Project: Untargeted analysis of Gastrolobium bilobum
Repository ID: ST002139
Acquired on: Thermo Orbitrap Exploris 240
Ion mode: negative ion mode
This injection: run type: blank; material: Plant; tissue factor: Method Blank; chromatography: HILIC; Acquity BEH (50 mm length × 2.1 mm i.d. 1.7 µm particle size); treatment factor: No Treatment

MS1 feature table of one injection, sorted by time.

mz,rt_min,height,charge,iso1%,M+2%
183.066,0.20,4.4e4,-,-,-
51.143,0.20,4.2e4,-,-,-
477.068,0.20,4.1e4,-,-,-
217.119,0.20,3.8e4,-,-,-
288.182,0.20,3.7e4,-,-,-
58.031,0.20,3.5e4,-,-,-
135.895,0.20,3.1e4,-,-,-
363.973,0.20,3.0e4,-,-,-
129.936,0.21,2.2e5,-,-,-
207.077,0.21,1.1e5,-,-,-
279.163,0.21,8.3e4,-,-,-
136.892,0.21,6.8e4,-,-,-
621.346,0.21,6.7e4,-,-,-
317.172,0.21,6.3e4,-,-,-
270.073,0.21,5.1e4,-,-,-
383.019,0.21,4.8e4,-,-,-
312.124,0.21,4.1e4,-,-,-
311.150,0.21,3.7e4,-,-,-
304.177,0.21,2.9e4,-,-,-
332.022,0.21,1.5e5,-,-,-
309.174,0.21,1.2e5,1,21,-
145.931,0.21,3.0e4,-,-,-
213.113,0.21,7.6e4,-,-,-
465.319,0.21,7.5e4,-,-,-
481.314,0.21,5.5e4,-,-,-
82.029,0.21,2.6e4,-,-,-
449.324,0.21,1.9e5,1,31,-
455.259,0.21,1.4e5,1,32,-
409.253,0.21,1.2e5,-,-,-
381.231,0.21,6.7e4,-,-,-
445.230,0.21,6.2e4,-,-,-
448.328,0.21,4.7e4,-,-,-
488.244,0.21,4.6e4,-,-,-
151.040,0.21,3.5e4,-,-,-
422.304,0.21,2.9e4,-,-,-
219.950,0.21,2.7e4,-,-,-
211.061,0.22,2.0e5,-,-,-
223.098,0.22,3.8e4,-,-,-
147.947,0.22,3.7e4,-,-,-
171.932,0.22,2.9e4,-,-,-
203.074,0.22,2.7e4,-,-,-
308.121,0.22,1.7e5,-,-,-
270.208,0.22,6.1e4,-,-,-
215.165,0.22,5.9e4,-,-,-
326.903,0.22,5.4e4,-,-,-
267.160,0.22,4.5e4,-,-,-
325.862,0.22,4.3e4,-,-,-
245.126,0.22,3.9e4,-,-,-
201.150,0.22,3.7e4,-,-,-
182.010,0.22,3.2e4,-,-,-
215.092,0.22,3.0e4,-,-,-
331.933,0.22,2.8e4,-,-,-
146.962,0.22,2.6e4,-,-,-
353.201,0.22,5.2e4,-,-,-
315.834,0.22,4.6e4,-,-,-
161.914,0.22,4.6e4,-,-,-
236.093,0.22,3.5e4,-,-,-
248.887,0.22,3.4e4,-,-,-
257.176,0.22,3.1e4,-,-,-
349.209,0.22,2.3e5,-,-,-
115.015,0.22,1.8e5,-,-,-
167.837,0.22,1.5e5,-,-,-
474.234,0.22,8.4e4,-,-,-
199.098,0.22,7.4e4,-,-,-
198.089,0.22,6.7e4,-,-,-
341.178,0.22,6.0e4,-,-,-
191.932,0.22,5.2e4,-,-,-
187.134,0.22,5.0e4,-,-,-
495.293,0.22,4.1e4,-,-,-
417.196,0.22,4.0e4,-,-,-
248.960,0.22,3.8e4,-,-,-
148.919,0.22,2.6e4,-,-,-
256.192,0.23,1.4e5,-,-,-
241.108,0.23,8.1e4,-,-,-
384.161,0.23,3.5e4,-,-,-
117.019,0.23,3.4e4,-,-,-
345.167,0.23,3.2e4,-,-,-
212.911,0.23,3.1e4,-,-,-
297.134,0.23,2.1e5,-,-,-
243.087,0.23,9.7e4,-,-,-
243.160,0.23,7.1e4,-,-,-
234.036,0.23,4.8e4,-,-,-
355.158,0.23,4.4e4,-,-,-
223.909,0.23,4.0e4,-,-,-
136.910,0.23,3.8e4,-,-,-
362.172,0.23,3.2e4,-,-,-
342.877,0.23,3.1e4,-,-,-
253.144,0.23,1.4e5,-,-,-
276.182,0.23,1.2e5,-,-,-
282.171,0.23,1.2e5,-,-,-
312.158,0.23,9.9e4,-,-,-
390.175,0.23,7.9e4,-,-,-
341.201,0.23,6.2e4,-,-,-
174.926,0.23,5.5e4,-,-,-
194.856,0.23,5.3e4,-,-,-
213.015,0.23,5.2e4,-,-,-
404.197,0.23,3.8e4,-,-,-
221.082,0.23,3.7e4,-,-,-
102.957,0.23,3.5e4,-,-,-
383.190,0.23,3.3e4,-,-,-
219.015,0.23,2.0e5,-,-,-
322.187,0.23,1.6e5,-,-,-
229.145,0.23,1.4e5,-,-,-
268.094,0.23,1.0e5,-,-,-
613.306,0.23,7.5e4,-,-,-
209.155,0.23,5.6e4,-,-,-
388.107,0.23,4.8e4,-,-,-
229.901,0.23,4.5e4,-,-,-
251.129,0.23,4.5e4,-,-,-
268.192,0.23,4.2e4,-,-,-
389.230,0.23,3.6e4,-,-,-
185.947,0.23,3.5e4,-,-,-
273.891,0.23,3.1e4,-,-,-
412.192,0.23,2.9e4,-,-,-
264.935,0.23,2.7e4,-,-,-
278.153,0.24,1.3e5,-,-,-
318.203,0.24,1.3e5,-,-,-
285.084,0.24,1.3e5,-,-,-
342.101,0.24,1.3e5,-,-,-
306.135,0.24,1.2e5,-,-,-
197.963,0.24,1.1e5,-,-,-
310.164,0.24,9.0e4,-,-,-
395.204,0.24,7.7e4,-,-,-
280.150,0.24,4.3e4,-,-,-
351.178,0.24,4.3e4,-,-,-
197.082,0.24,3.5e4,-,-,-
349.198,0.24,3.4e4,-,-,-
146.962,0.24,2.9e4,-,-,-
159.103,0.24,2.6e4,-,-,-
323.182,0.24,8.1e4,-,-,-
213.077,0.24,5.4e4,-,-,-
215.876,0.24,4.4e4,-,-,-
301.213,0.24,4.0e4,-,-,-
219.846,0.24,3.8e4,-,-,-
315.893,0.24,3.0e4,-,-,-
200.950,0.24,7.8e4,-,-,-
261.893,0.24,4.3e4,-,-,-
175.942,0.24,3.1e4,-,-,-
225.897,0.24,2.9e4,-,-,-
202.929,0.24,2.8e4,-,-,-
350.144,0.24,2.7e4,-,-,-
267.848,0.24,2.7e4,-,-,-
264.137,0.24,1.4e5,-,-,-
126.905,0.24,1.4e5,-,-,-
335.182,0.24,1.3e5,-,-,-
215.129,0.24,9.6e4,-,-,-
328.086,0.24,8.6e4,-,-,-
171.832,0.24,8.5e4,-,-,-
229.952,0.24,7.9e4,-,-,-
224.804,0.24,7.8e4,-,-,-
296.148,0.24,7.1e4,-,-,-
409.223,0.24,5.8e4,-,-,-
226.801,0.24,5.6e4,-,-,-
316.739,0.24,4.4e4,-,-,-
230.148,0.24,3.3e4,-,-,-
199.805,0.25,1.8e5,-,-,-
169.834,0.25,1.6e5,-,-,-
213.879,0.25,1.1e5,-,-,-
171.066,0.25,7.7e4,-,-,-
393.172,0.25,7.7e4,-,-,-
196.853,0.25,6.7e4,-,-,-
155.866,0.25,5.9e4,-,-,-
241.145,0.25,5.5e4,-,-,-
290.088,0.25,5.4e4,-,-,-
178.047,0.25,5.1e4,-,-,-
163.897,0.25,4.2e4,-,-,-
222.830,0.25,4.0e4,-,-,-
224.827,0.25,3.8e4,-,-,-
265.851,0.25,3.6e4,-,-,-
263.889,0.25,3.2e4,-,-,-
173.829,0.25,2.7e4,-,-,-
259.816,0.25,1.4e5,-,-,-
271.001,0.25,1.1e5,-,-,-
272.999,0.25,1.1e5,-,-,-
153.869,0.25,7.8e4,-,-,-
185.082,0.25,5.9e4,-,-,-
379.156,0.25,5.9e4,-,-,-
317.830,0.25,4.9e4,-,-,-
253.827,0.25,4.7e4,-,-,-
231.947,0.25,4.4e4,-,-,-
410.162,0.25,3.9e4,-,-,-
258.819,0.25,3.8e4,-,-,-
177.903,0.25,3.7e4,-,-,-
186.864,0.25,3.4e4,-,-,-
417.211,0.25,3.4e4,-,-,-
145.087,0.25,3.3e4,-,-,-
341.087,0.25,3.3e4,-,-,-
199.061,0.25,2.8e4,-,-,-
256.822,0.25,2.7e4,-,-,-
471.115,0.25,2.6e4,-,-,-
240.161,0.25,1.4e5,-,-,-
188.104,0.25,1.2e5,-,-,-
234.110,0.25,1.1e5,-,-,-
173.118,0.25,9.7e4,-,-,-
224.081,0.25,6.8e4,-,-,-
114.031,0.25,6.3e4,-,-,-
353.161,0.25,6.2e4,-,-,-
271.083,0.25,5.5e4,-,-,-
396.147,0.25,5.5e4,-,-,-
201.802,0.25,5.2e4,-,-,-
367.176,0.25,4.9e4,-,-,-
457.099,0.25,3.5e4,-,-,-
201.113,0.25,1.6e5,-,-,-
277.141,0.25,1.1e5,-,-,-
285.134,0.25,9.0e4,-,-,-
226.978,0.25,5.1e4,-,-,-
267.124,0.25,4.8e4,-,-,-
385.187,0.25,4.6e4,-,-,-
381.192,0.25,3.9e4,-,-,-
308.146,0.25,3.6e4,-,-,-
407.169,0.25,3.1e4,-,-,-
275.150,0.26,1.3e5,-,-,-
226.145,0.26,5.3e4,-,-,-
221.903,0.26,3.9e4,-,-,-
371.171,0.26,1.2e5,-,-,-
305.216,0.26,1.0e5,-,-,-
308.121,0.26,9.6e4,-,-,-
215.092,0.26,6.3e4,-,-,-
307.159,0.26,6.1e4,-,-,-
209.082,0.26,5.7e4,-,-,-
327.162,0.26,5.0e4,-,-,-
227.059,0.26,4.9e4,-,-,-
157.051,0.26,4.4e4,-,-,-
327.145,0.26,4.0e4,-,-,-
434.215,0.26,3.6e4,-,-,-
299.114,0.26,3.3e4,-,-,-
183.066,0.26,3.2e4,-,-,-
201.077,0.26,2.9e4,-,-,-
146.962,0.26,2.8e4,-,-,-
259.119,0.26,2.8e4,-,-,-
277.184,0.26,1.8e5,-,-,-
291.200,0.26,1.4e5,-,-,-
200.129,0.26,1.2e5,-,-,-
257.140,0.26,1.1e5,-,-,-
213.113,0.26,8.3e4,-,-,-
316.909,0.26,6.7e4,-,-,-
199.098,0.26,6.6e4,-,-,-
229.108,0.26,5.0e4,-,-,-
101.024,0.26,4.4e4,-,-,-
273.135,0.26,4.2e4,-,-,-
436.230,0.26,4.1e4,-,-,-
411.158,0.26,1.4e5,-,-,-
243.124,0.26,1.0e5,-,-,-
335.182,0.26,9.9e4,-,-,-
165.019,0.26,8.0e4,-,-,-
227.129,0.26,6.0e4,-,-,-
343.140,0.26,5.8e4,-,-,-
413.156,0.26,5.8e4,-,-,-
231.160,0.26,5.3e4,-,-,-
183.992,0.26,2.6e4,-,-,-
323.116,0.27,2.2e5,-,-,-
173.082,0.27,1.9e5,-,-,-
159.066,0.27,1.6e5,-,-,-
293.102,0.27,1.4e5,-,-,-
281.110,0.27,1.1e5,-,-,-
186.114,0.27,1.0e5,-,-,-
340.106,0.27,9.1e4,-,-,-
419.118,0.27,7.7e4,-,-,-
257.026,0.27,2.9e4,-,-,-
321.166,0.27,1.5e5,-,-,-
227.093,0.27,1.5e5,-,-,-
445.170,0.27,1.4e5,-,-,-
96.020,0.27,3.5e4,-,-,-
363.876,0.27,3.4e4,-,-,-
281.038,0.27,8.5e4,-,-,-
361.210,0.27,4.8e4,-,-,-
155.874,0.27,1.8e5,-,-,-
195.906,0.27,1.8e5,-,-,-
189.932,0.27,1.1e5,1,24,32
88.004,0.27,6.1e4,-,-,-
122.894,0.27,5.9e4,-,-,-
80.002,0.27,4.6e4,-,-,-
239.904,0.28,2.3e5,-,-,-
240.902,0.28,2.0e5,-,-,-
280.126,0.28,1.7e5,-,-,-
337.198,0.28,1.6e5,-,-,-
213.883,0.28,1.4e5,-,-,-
213.917,0.28,9.9e4,-,-,-
265.877,0.28,9.5e4,-,-,-
159.879,0.28,6.7e4,-,-,-
292.896,0.28,6.4e4,-,-,-
170.884,0.28,6.3e4,-,-,-
172.868,0.28,6.1e4,-,-,-
247.892,0.28,5.6e4,-,-,-
161.885,0.28,5.5e4,-,-,-
373.001,0.28,4.8e4,-,-,-
178.815,0.28,3.6e4,-,-,-
143.046,0.28,1.5e5,-,-,-
339.838,0.28,1.3e5,-,-,-
188.895,0.28,1.2e5,-,-,-
386.841,0.28,1.1e5,-,-,-
256.086,0.28,9.7e4,-,-,-
170.871,0.28,8.8e4,-,-,-
435.188,0.28,7.4e4,-,-,-
158.847,0.28,5.9e4,-,-,-
140.986,0.28,4.5e4,-,-,-
153.900,0.28,4.2e4,-,-,-
98.907,0.28,3.9e4,-,-,-
328.992,0.28,3.7e4,-,-,-
339.021,0.28,2.1e5,-,-,-
143.865,0.28,1.2e5,-,-,-
157.872,0.28,9.5e4,-,-,-
159.887,0.28,9.1e4,-,-,-
199.887,0.28,9.0e4,-,-,-
199.007,0.28,7.9e4,-,-,-
356.011,0.28,7.8e4,-,-,-
336.859,0.28,7.6e4,-,-,-
210.867,0.28,7.6e4,-,-,-
138.860,0.28,6.3e4,-,-,-
63.993,0.28,5.5e4,-,-,-
345.982,0.28,5.1e4,-,-,-
161.876,0.28,4.6e4,-,-,-
356.829,0.28,4.4e4,-,-,-
376.812,0.28,3.9e4,-,-,-
353.849,0.28,3.8e4,-,-,-
161.057,0.28,3.1e4,-,-,-
238.858,0.28,2.6e4,-,-,-
341.836,0.28,7.4e4,-,-,-
407.008,0.28,5.5e4,-,-,-
340.837,0.28,4.9e4,-,-,-
166.833,0.28,4.2e4,-,-,-
183.848,0.28,3.9e4,-,-,-
197.852,0.28,2.9e4,-,-,-
227.056,0.29,7.1e4,-,-,-
205.840,0.29,6.0e4,-,-,-
329.065,0.29,3.7e4,-,-,-
363.973,0.29,3.1e4,-,-,-
346.056,0.29,3.0e4,-,-,-
366.857,0.29,8.2e4,-,-,-
346.114,0.29,6.8e4,-,-,-
207.837,0.29,5.2e4,-,-,-
293.016,0.29,5.0e4,-,-,-
82.954,0.29,4.3e4,-,-,-
145.942,0.29,3.8e4,-,-,-
218.876,0.29,3.2e4,-,-,-
314.139,0.29,6.2e4,-,-,-
186.864,0.29,5.6e4,-,-,-
175.942,0.29,4.1e4,-,-,-
240.910,0.29,2.6e4,-,-,-
294.042,0.29,6.6e4,-,-,-
251.049,0.29,4.9e4,-,-,-
166.062,0.29,4.8e4,-,-,-
387.189,0.29,4.4e4,-,-,-
380.024,0.29,4.3e4,-,-,-
190.888,0.29,3.9e4,-,-,-
356.172,0.29,3.2e4,-,-,-
445.241,0.29,3.2e4,-,-,-
267.953,0.30,4.2e4,-,-,-
258.819,0.30,2.8e4,-,-,-
222.830,0.30,2.6e4,-,-,-
261.078,0.30,2.1e5,-,-,-
277.052,0.30,7.7e4,-,-,-
301.090,0.30,7.0e4,-,-,-
182.897,0.30,5.4e4,-,-,-
231.916,0.30,4.7e4,-,-,-
148.919,0.30,2.6e4,-,-,-
163.897,0.30,8.8e4,-,-,-
317.830,0.30,4.9e4,-,-,-
219.846,0.30,4.9e4,-,-,-
215.869,0.30,2.7e4,-,-,-
199.851,0.30,2.6e4,-,-,-
329.124,0.30,5.8e4,-,-,-
221.903,0.30,4.4e4,-,-,-
209.919,0.30,3.4e4,-,-,-
372.808,0.30,2.9e4,-,-,-
194.906,0.31,1.8e5,-,-,-
174.926,0.31,6.7e4,-,-,-
236.953,0.31,6.1e4,-,-,-
157.931,0.31,4.7e4,-,-,-
412.192,0.31,4.6e4,-,-,-
219.950,0.31,3.5e4,-,-,-
321.904,0.31,3.4e4,-,-,-
171.932,0.31,2.6e4,-,-,-
117.929,0.31,2.9e4,-,-,-
237.077,0.31,9.2e4,-,-,-
99.926,0.31,8.1e4,-,-,-
223.909,0.31,6.8e4,-,-,-
255.927,0.31,4.3e4,-,-,-
129.936,0.31,2.2e5,-,-,-
134.895,0.31,2.0e5,-,-,-
212.911,0.31,5.3e4,-,-,-
187.098,0.31,3.1e4,-,-,-
217.119,0.31,3.1e4,-,-,-
101.934,0.31,2.0e5,-,-,-
145.924,0.31,2.0e5,-,-,-
115.921,0.31,9.8e4,-,-,-
142.929,0.31,8.7e4,-,-,-
136.892,0.31,7.4e4,-,-,-
116.007,0.31,6.1e4,-,-,-
215.877,0.31,6.0e4,-,-,-
119.908,0.31,5.6e4,-,-,-
155.866,0.31,4.7e4,-,-,-
186.934,0.31,3.8e4,-,-,-
185.911,0.31,3.4e4,-,-,-
271.921,0.31,2.7e4,-,-,-
98.939,0.32,8.5e4,-,-,-
315.893,0.32,4.3e4,-,-,-
147.947,0.32,3.7e4,-,-,-
117.020,0.32,3.0e4,-,-,-
331.933,0.32,2.9e4,-,-,-
